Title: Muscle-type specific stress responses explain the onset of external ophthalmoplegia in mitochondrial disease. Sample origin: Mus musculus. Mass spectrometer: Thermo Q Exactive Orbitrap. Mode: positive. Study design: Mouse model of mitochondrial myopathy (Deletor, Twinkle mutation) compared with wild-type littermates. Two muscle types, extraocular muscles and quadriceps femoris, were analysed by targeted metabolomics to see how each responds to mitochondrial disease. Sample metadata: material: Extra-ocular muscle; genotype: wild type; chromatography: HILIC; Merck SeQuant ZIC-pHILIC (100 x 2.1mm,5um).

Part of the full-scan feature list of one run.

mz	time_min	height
179.143	2.46	4.4e5
221.117	2.46	4.3e5
136.022	2.46	4.1e5
123.117	2.46	4.0e5
221.190	2.46	3.7e5
325.248	2.48	1.6e6
214.180	2.48	1.4e6
187.133	2.48	1.1e6
349.186	2.48	8.8e5
192.114	2.48	8.5e5
231.159	2.48	8.2e5
193.122	2.48	8.1e5
222.149	2.48	8.1e5
219.123	2.48	7.1e5
323.233	2.48	6.6e5
284.170	2.48	6.4e5
328.233	2.48	5.0e5
149.096	2.48	5.0e5
180.175	2.48	4.9e5
260.149	2.48	4.8e5
208.170	2.48	4.1e5
248.186	2.48	4.0e5
520.332	2.50	2.2e6
188.164	2.50	1.4e6
198.185	2.50	1.1e6
248.149	2.50	1.1e6
301.164	2.50	9.5e5
245.186	2.50	8.5e5
347.244	2.50	8.2e5
334.186	2.50	7.2e5
256.154	2.50	6.3e5
217.163	2.50	5.8e5
281.196	2.50	5.4e5
301.216	2.50	4.7e5
234.133	2.52	1.8e6
216.123	2.52	1.5e6
270.191	2.52	1.4e6
169.122	2.52	1.4e6
191.128	2.52	1.1e6
242.175	2.52	1.0e6
